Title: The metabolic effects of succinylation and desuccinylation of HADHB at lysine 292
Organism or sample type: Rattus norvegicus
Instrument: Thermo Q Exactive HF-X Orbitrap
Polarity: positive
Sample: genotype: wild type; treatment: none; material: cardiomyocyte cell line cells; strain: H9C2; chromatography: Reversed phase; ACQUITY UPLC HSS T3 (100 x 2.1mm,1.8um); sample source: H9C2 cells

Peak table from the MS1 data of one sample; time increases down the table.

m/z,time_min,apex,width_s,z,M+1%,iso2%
749.5982,6.41,1.7e6,8,-,-,-
760.6690,6.41,1.7e6,5,-,-,-
190.1413,6.41,1.6e6,17,-,-,-
812.6842,6.41,1.6e6,8,-,-,-
175.8898,6.41,1.1e6,16,-,-,-
80.9484,6.41,1.0e6,8,-,-,-
706.5970,6.42,7.7e6,35,-,-,-
726.5381,6.42,5.8e6,39,-,-,-
359.2586,6.42,4.7e6,10,-,-,-
132.0809,6.42,2.9e6,5,-,-,-
770.5720,6.42,2.8e6,16,-,-,-
133.1009,6.42,2.4e6,8,-,-,-
81.6172,6.42,1.1e6,13,-,-,-
123.0746,6.42,9.8e5,7,-,-,-
502.2912,6.43,8.4e6,21,-,-,-
118.0653,6.43,6.8e6,11,-,-,-
525.3752,6.43,6.8e6,38,1,20,-
908.5218,6.43,3.2e6,4,-,-,-
522.3569,6.43,2.9e6,16,-,-,-
767.5735,6.43,2.2e6,13,-,-,-
252.1233,6.43,1.8e6,4,-,-,-
120.1019,6.43,1.7e6,29,-,-,-
103.8042,6.43,1.6e6,5,-,-,-
701.5571,6.44,8.5e6,21,-,-,-
721.5487,6.44,5.4e6,5,-,-,-
256.2263,6.44,4.2e6,7,-,-,-
214.2533,6.44,3.6e6,8,-,-,-
291.2422,6.44,3.6e6,4,-,-,-
564.3080,6.44,2.8e6,4,-,-,-
153.1269,6.46,1.1e7,6,-,-,-
80.0501,6.46,1.0e7,30,-,-,-
748.5120,6.46,7.4e6,14,-,-,-
186.1848,6.46,6.4e6,4,-,-,-
125.0961,6.46,5.0e6,5,-,-,-
268.2277,6.46,4.7e6,5,-,-,-
121.1014,6.46,4.1e6,8,-,-,-
149.1324,6.46,3.1e6,4,-,-,-
297.2424,6.46,2.9e6,4,-,-,-
795.5987,6.46,2.4e6,8,-,-,-
208.2056,6.46,2.3e6,4,-,-,-
146.0812,6.46,9.8e5,3,-,-,-
689.5619,6.47,8.4e6,39,-,-,-
702.5522,6.47,7.9e6,34,-,-,-
355.0697,6.47,2.7e6,8,-,-,-
846.6545,6.47,2.6e6,18,-,-,-
727.5476,6.47,2.2e6,14,-,-,-
335.2781,6.47,1.8e6,29,-,-,-
87.4010,6.47,1.1e6,14,-,-,-
311.2576,6.48,6.6e6,11,1,24,-
454.2877,6.48,3.0e6,10,-,-,-
540.3069,6.48,2.6e6,6,-,-,-
78.1734,6.48,2.6e6,38,-,-,-
755.5377,6.48,2.1e6,8,-,-,-
368.3000,6.49,8.9e6,5,-,-,-
476.2761,6.49,7.9e6,7,1,30,-
412.3254,6.49,7.5e6,6,-,-,-
105.0425,6.49,6.1e6,54,-,-,-
284.2945,6.49,2.9e6,11,-,-,-
454.3288,6.49,2.2e6,4,-,-,-
79.9901,6.49,2.0e6,4,-,-,-
198.1854,6.49,1.8e6,10,-,-,-
101.0713,6.49,1.6e6,19,-,-,-
215.1063,6.51,6.6e6,5,-,-,-
410.2660,6.51,6.4e6,5,-,-,-
358.3678,6.51,3.3e6,16,-,-,-
795.6108,6.51,2.8e6,22,-,-,-
705.5195,6.51,2.4e6,5,-,-,-
373.2557,6.51,2.3e6,4,-,-,-
78.1758,6.51,1.8e6,17,-,-,-
530.3222,6.51,1.6e6,13,-,-,-
304.2997,6.52,7.1e6,7,-,-,-
219.1746,6.52,5.4e6,13,-,-,-
203.0709,6.52,4.8e6,4,-,-,-
351.2735,6.52,3.5e6,5,-,-,-
759.6341,6.52,3.0e6,37,-,-,-
456.3523,6.53,3.4e6,4,-,-,-
256.2633,6.53,2.8e6,12,-,-,-
708.5366,6.53,2.4e6,4,-,-,-
129.1276,6.53,2.3e6,4,-,-,-
987.6428,6.54,4.8e6,4,-,-,-
532.2811,6.54,4.1e6,7,-,-,-
749.5211,6.54,3.0e6,5,-,-,-
476.3150,6.56,5.8e6,8,-,-,-
123.8283,6.56,4.8e6,8,-,-,-
123.8340,6.56,3.1e6,9,-,-,-
722.5064,6.57,4.5e6,35,-,-,-
327.3359,6.57,2.9e6,7,-,-,-
318.1912,6.57,2.9e6,5,-,-,-
572.3359,6.58,6.5e6,6,-,-,-
125.0000,6.58,2.9e6,24,-,-,-
379.3156,6.59,9.5e6,4,-,-,-
775.6050,6.59,4.2e6,29,-,-,-
343.2922,6.59,4.1e6,4,-,-,-
380.3183,6.59,4.0e6,4,-,-,-
437.3218,6.59,3.3e6,4,-,-,-
796.5874,6.59,2.7e6,6,-,-,-
84.2839,6.59,2.2e6,29,-,-,-
121.1013,6.59,2.2e6,10,-,-,-
730.5304,6.60,9.5e6,32,1,44,-
756.5520,6.60,9.4e6,41,1,48,-
806.5638,6.60,8.6e6,47,1,57,-
385.2732,6.60,7.2e6,7,1,30,-
386.3277,6.60,5.5e6,4,-,-,-
391.2852,6.60,5.3e6,48,-,-,-
744.5565,6.60,5.2e6,8,-,-,-
690.5555,6.60,5.1e6,38,-,-,-
84.5075,6.60,3.9e6,41,-,-,-
194.1540,6.60,3.2e6,4,-,-,-
344.2982,6.60,2.2e6,3,-,-,-
201.1639,6.60,2.1e6,13,-,-,-
335.2783,6.60,2.1e6,4,-,-,-
122.0968,6.60,1.9e6,4,-,-,-
120.0810,6.60,1.6e6,9,-,-,-
81.5051,6.60,1.5e6,10,-,-,-
701.5614,6.62,1.1e7,22,-,-,-
389.3439,6.62,8.7e6,6,1,25,-
748.5220,6.62,6.4e6,5,-,-,-
337.2736,6.62,5.0e6,7,-,-,-
252.1588,6.62,4.9e6,4,-,-,-
781.5617,6.62,4.4e6,28,-,-,-
480.3451,6.62,3.0e6,7,-,-,-
769.5979,6.62,3.0e6,9,-,-,-
81.3932,6.62,2.9e6,39,-,-,-
811.6779,6.62,2.9e6,11,-,-,-
738.5413,6.62,2.6e6,28,-,-,-
779.5719,6.62,2.3e6,5,-,-,-
87.3983,6.62,2.2e6,28,-,-,-
84.6218,6.62,1.6e6,27,-,-,-
190.1416,6.62,1.5e6,7,-,-,-
81.6173,6.62,1.5e6,7,-,-,-
720.5517,6.63,1.0e7,9,1,48,-
774.6022,6.63,8.9e6,40,-,-,-
744.5893,6.63,8.3e6,29,1,44,-
238.0353,6.63,7.5e6,5,-,-,-
345.3090,6.63,6.7e6,6,-,-,-
836.6164,6.63,6.5e6,27,-,-,-
748.5894,6.63,6.0e6,16,-,-,-
766.5700,6.63,5.6e6,21,-,-,-
590.3220,6.63,4.5e6,5,-,-,-
327.2976,6.63,4.0e6,5,-,-,-
147.0804,6.63,4.0e6,6,-,-,-
484.2810,6.63,3.0e6,5,-,-,-
142.0812,6.63,2.9e6,4,-,-,-
142.0874,6.63,2.3e6,4,-,-,-
785.6592,6.63,2.1e6,24,-,-,-
84.2864,6.63,1.6e6,7,-,-,-
716.5655,6.64,6.3e6,29,-,-,-
346.3140,6.64,3.4e6,6,-,-,-
407.3851,6.64,3.2e6,13,-,-,-
524.2716,6.64,2.8e6,4,-,-,-
219.1014,6.64,2.0e6,5,-,-,-
125.5751,6.64,1.7e6,4,-,-,-
566.3211,6.65,6.6e6,6,-,-,-
675.5413,6.65,5.9e6,34,1,49,-
729.5878,6.65,5.8e6,32,-,-,-
795.6108,6.65,3.8e6,10,-,-,-
461.3675,6.65,3.6e6,4,-,-,-
130.3325,6.65,3.3e6,7,-,-,-
136.0811,6.65,3.2e6,6,-,-,-
326.2921,6.65,2.9e6,4,-,-,-
136.0875,6.65,2.4e6,7,-,-,-
125.5703,6.65,2.3e6,5,-,-,-
130.3378,6.65,2.1e6,5,-,-,-
209.1535,6.65,2.0e6,7,-,-,-
558.4326,6.65,1.9e6,4,-,-,-
78.2850,6.65,1.5e6,10,-,-,-
130.0876,6.67,8.3e6,6,-,-,-
223.0638,6.67,7.9e6,5,-,-,-
834.5939,6.67,5.7e6,22,-,-,-
374.3631,6.67,4.5e6,7,-,-,-
181.1223,6.67,3.9e6,6,-,-,-
814.6276,6.67,2.9e6,10,-,-,-
460.3615,6.67,2.6e6,4,-,-,-
228.2682,6.67,2.1e6,10,-,-,-
297.0826,6.68,4.7e6,5,-,-,-
770.5958,6.68,3.0e6,7,-,-,-
290.1956,6.68,2.7e6,12,-,-,-
760.6691,6.68,2.3e6,6,-,-,-
794.6123,6.69,6.9e6,8,-,-,-
387.2904,6.69,5.6e6,7,1,34,-
736.5757,6.69,5.6e6,36,-,-,-
768.5904,6.69,5.0e6,8,-,-,-
189.1638,6.69,2.4e6,4,-,-,-
84.6193,6.69,2.4e6,25,-,-,-
133.1011,6.69,2.4e6,4,-,-,-
199.1479,6.69,2.4e6,4,-,-,-
84.5106,6.69,2.3e6,15,-,-,-
137.0961,6.70,1.1e7,4,-,-,-
780.5490,6.70,8.2e6,43,-,-,-
313.2748,6.70,7.2e6,8,-,-,-
490.2929,6.70,3.8e6,4,-,-,-
270.3146,6.72,1.0e7,20,1,26,-
466.3296,6.72,8.3e6,43,1,27,-
832.5780,6.72,3.2e6,13,-,-,-
105.1107,6.72,2.9e6,19,-,-,-
412.3442,6.72,2.4e6,4,-,-,-
478.3299,6.72,1.8e6,3,-,-,-
339.3377,6.73,5.8e6,9,-,-,-
496.2666,6.73,5.0e6,17,-,-,-
373.2964,6.73,4.6e6,22,-,-,-
